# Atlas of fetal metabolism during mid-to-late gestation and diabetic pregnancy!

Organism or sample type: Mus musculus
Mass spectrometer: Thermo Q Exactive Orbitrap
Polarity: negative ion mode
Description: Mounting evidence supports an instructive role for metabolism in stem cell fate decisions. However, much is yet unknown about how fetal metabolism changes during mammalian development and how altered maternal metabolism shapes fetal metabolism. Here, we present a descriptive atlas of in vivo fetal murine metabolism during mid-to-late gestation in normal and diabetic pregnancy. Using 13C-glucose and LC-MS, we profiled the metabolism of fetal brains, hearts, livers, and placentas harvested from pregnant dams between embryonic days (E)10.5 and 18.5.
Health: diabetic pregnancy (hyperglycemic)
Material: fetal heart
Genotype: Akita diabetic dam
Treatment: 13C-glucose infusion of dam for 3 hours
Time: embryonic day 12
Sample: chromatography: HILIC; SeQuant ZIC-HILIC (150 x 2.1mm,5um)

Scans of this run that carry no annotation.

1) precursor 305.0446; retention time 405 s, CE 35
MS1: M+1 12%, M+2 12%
94.9237 (100), 92.9267 (10), 143.0450 (10), 196.0642 (9), 166.0540 (6), 128.0341 (5), 92.1211 (2), 97.9849 (2), 54.0802 (2)

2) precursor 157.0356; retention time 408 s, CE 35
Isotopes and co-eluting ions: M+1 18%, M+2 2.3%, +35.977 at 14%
97.0031 (100), 114.0297 (86), 113.0595 (17), 71.0237 (9), 157.0360 (8), 96.9206 (5), 140.0088 (5), 59.0235 (3), 95.0493 (3), 96.9682 (2), 113.0959 (2), 88.8645 (2), 139.0746 (2), 71.8833 (2), 80.9153 (2)

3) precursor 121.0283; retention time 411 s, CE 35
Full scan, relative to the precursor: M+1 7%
121.0282 (100), 93.0332 (7), 94.9914 (3), 76.9576 (2), 87.9215 (1)

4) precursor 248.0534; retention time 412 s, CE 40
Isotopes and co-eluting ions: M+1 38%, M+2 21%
196.0641 (100), 166.0532 (79), 101.0231 (37), 119.0337 (28), 89.0231 (25), 59.0125 (24), 102.0264 (23), 104.0332 (20), 120.0373 (13), 122.0438 (12), 90.0262 (11), 198.0575 (11), 71.0125 (11), 168.0489 (10), 79.9559 (9), 60.0160 (8), 91.0298 (8), 72.0158 (6), 61.0191 (6), 78.9576 (6), 152.9948 (5), 72.9917 (5), 92.0329 (4), 248.0522 (4), 73.0191 (4), 156.0045 (4), 61.9869 (2), 132.0295 (2), 196.1378 (2), 74.0225 (2), 73.9954 (2)

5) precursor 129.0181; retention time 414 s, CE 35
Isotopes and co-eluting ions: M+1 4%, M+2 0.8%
85.0282 (100), 67.0176 (47), 58.9926 (26), 68.9945 (23), 57.0333 (23), 129.0182 (15), 83.0124 (4), 71.0123 (3), 92.9265 (2), 85.0488 (2)

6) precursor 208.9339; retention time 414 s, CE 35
59.0125 (100), 89.0231 (64), 101.0231 (59), 71.0126 (47), 72.9918 (35), 154.9465 (30), 119.0339 (25), 92.9268 (21), 172.9571 (21), 87.0074 (9), 113.0232 (5), 58.0046 (5), 83.0126 (4), 91.0024 (4), 85.0279 (3), 73.0283 (3), 80.9157 (3), 169.8910 (3), 112.8621 (3), 147.8638 (3), 151.8661 (3)

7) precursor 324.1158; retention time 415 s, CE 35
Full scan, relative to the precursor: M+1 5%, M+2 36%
85.0475 (100), 164.0827 (78), 195.0970 (66), 120.0655 (10), 104.0617 (9), 288.1396 (8), 200.0600 (8), 162.0673 (6), 135.0288 (6), 159.0242 (5), 74.0228 (5), 133.0691 (4), 135.0762 (4), 105.0363 (4), 61.0193 (4), 239.1201 (3), 92.0333 (3), 123.0473 (3), 162.0376 (3), 70.0846 (2)

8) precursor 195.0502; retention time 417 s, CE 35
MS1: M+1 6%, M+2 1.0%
75.0074 (100), 195.0502 (77), 177.0395 (29), 129.0180 (21), 89.0231 (16), 87.0074 (11), 59.0125 (10), 71.0125 (9), 72.9918 (6), 85.0282 (5), 99.0074 (5), 159.0289 (4), 141.0182 (4), 101.0231 (3), 57.0333 (3), 111.0072 (3), 117.0179 (2)

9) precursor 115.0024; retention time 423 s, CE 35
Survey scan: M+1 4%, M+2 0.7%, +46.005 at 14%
71.0125 (100), 115.0024 (10)

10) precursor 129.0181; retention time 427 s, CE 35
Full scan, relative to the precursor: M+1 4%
87.0439 (100), 85.0282 (66), 89.0422 (40), 71.0125 (32), 88.0391 (30), 113.0228 (24), 87.0549 (21), 59.0125 (15), 73.0279 (14)

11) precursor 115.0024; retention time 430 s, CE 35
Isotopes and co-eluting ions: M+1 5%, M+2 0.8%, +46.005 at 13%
73.0282 (100), 60.9919 (42), 72.9683 (18), 74.9926 (14), 59.0125 (12), 88.0383 (11), 74.0234 (10), 71.0126 (9), 99.0078 (8), 71.0490 (6), 110.9529 (5), 71.0802 (5)

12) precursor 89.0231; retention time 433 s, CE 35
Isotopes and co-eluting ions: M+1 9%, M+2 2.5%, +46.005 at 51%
74.9895 (100), 60.0158 (25), 73.0191 (23), 59.0125 (22), 72.9918 (19), 61.0192 (19), 75.9607 (16), 60.0114 (8), 56.0476 (6)

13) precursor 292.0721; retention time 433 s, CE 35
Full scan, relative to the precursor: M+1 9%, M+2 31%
242.0796 (100), 168.0421 (41), 78.9576 (17), 152.9949 (13), 171.0054 (4)

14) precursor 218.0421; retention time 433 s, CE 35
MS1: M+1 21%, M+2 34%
91.2457 (100), 139.1185 (100), 79.9540 (97), 138.3187 (91), 119.0979 (91)

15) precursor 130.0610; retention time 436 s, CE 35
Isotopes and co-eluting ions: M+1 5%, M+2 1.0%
89.0424 (100), 88.0391 (56), 85.0283 (26), 87.0438 (17), 113.0233 (14), 71.0124 (8), 74.0233 (8), 73.0282 (8), 87.0552 (4), 75.0074 (3), 114.9500 (3), 59.0123 (3)

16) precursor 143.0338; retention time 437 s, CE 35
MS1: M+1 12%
71.0125 (100), 115.0025 (49), 127.0501 (31), 87.0074 (22), 128.0337 (14), 101.0599 (12), 56.9944 (10), 84.0441 (7), 83.0488 (7), 101.0707 (6), 109.0390 (6), 125.0343 (6), 72.9919 (5), 59.0124 (4), 72.0077 (4), 83.0126 (3), 99.0076 (3), 74.0234 (3), 100.9844 (3), 70.9701 (2)

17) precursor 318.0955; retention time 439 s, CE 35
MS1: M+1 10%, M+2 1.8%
171.0053 (100), 78.9577 (49), 124.9996 (38), 197.0212 (27), 152.9947 (27), 60.9918 (25), 182.0578 (14), 226.0483 (12), 96.9683 (9), 181.0259 (5), 167.0101 (5), 122.9841 (4), 256.0952 (3)

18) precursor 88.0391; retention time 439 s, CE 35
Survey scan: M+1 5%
88.0391 (100), 71.0127 (1)

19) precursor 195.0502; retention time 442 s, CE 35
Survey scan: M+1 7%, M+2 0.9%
75.0074 (100), 195.0502 (81), 177.0395 (31), 129.0181 (25), 89.0231 (18), 59.0125 (14), 87.0076 (11), 71.0124 (8), 85.0283 (7), 99.0075 (6), 72.9917 (5), 141.0182 (4), 159.0288 (3), 111.0077 (3), 57.0332 (3), 101.0229 (3)

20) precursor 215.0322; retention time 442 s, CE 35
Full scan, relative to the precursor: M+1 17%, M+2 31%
89.0233 (100), 113.9654 (85), 71.0124 (85), 205.9764 (82), 136.1151 (77), 79.0795 (68)

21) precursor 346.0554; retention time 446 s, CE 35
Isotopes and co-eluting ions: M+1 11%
78.9577 (100), 96.9683 (36), 134.0460 (16), 150.9790 (6), 346.0563 (5), 138.9790 (3)

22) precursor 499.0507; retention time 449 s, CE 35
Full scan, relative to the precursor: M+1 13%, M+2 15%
124.0061 (100)

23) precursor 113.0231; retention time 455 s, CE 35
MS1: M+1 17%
71.0125 (100), 71.0490 (9), 87.0349 (7), 86.0315 (6), 68.9943 (6), 59.0123 (3), 58.0365 (2), 70.9308 (2), 65.9915 (2)

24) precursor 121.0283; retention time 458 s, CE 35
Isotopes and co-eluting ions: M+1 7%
121.0283 (100), 93.0331 (8), 94.9917 (3), 89.1015 (2), 118.0866 (1)

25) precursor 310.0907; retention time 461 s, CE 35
124.0061 (100), 79.9560 (6)

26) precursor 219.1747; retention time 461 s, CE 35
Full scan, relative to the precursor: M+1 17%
219.1749 (100), 129.0375 (2), 89.0231 (2), 128.0339 (1), 175.0793 (1), 90.0265 (1), 88.0389 (1), 85.0475 (1)

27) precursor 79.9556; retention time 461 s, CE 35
79.9560 (100)

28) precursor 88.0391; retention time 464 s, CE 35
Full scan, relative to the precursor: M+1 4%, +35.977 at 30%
88.0391 (100), 88.0178 (2), 88.0628 (2)

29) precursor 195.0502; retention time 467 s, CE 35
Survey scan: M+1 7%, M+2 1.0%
75.0074 (100), 195.0502 (72), 129.0181 (52), 99.0074 (24), 159.0289 (21), 87.0075 (15), 59.0126 (11), 71.0126 (10), 89.0232 (8), 85.0281 (7), 72.9919 (6), 177.0394 (4), 111.0075 (4), 101.0230 (3), 141.0182 (3)

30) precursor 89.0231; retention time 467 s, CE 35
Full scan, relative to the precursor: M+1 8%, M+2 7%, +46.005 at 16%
74.9894 (100), 59.0125 (15), 75.9609 (11), 72.9918 (8), 85.0816 (6), 58.9255 (6), 77.0369 (6), 60.0158 (6)
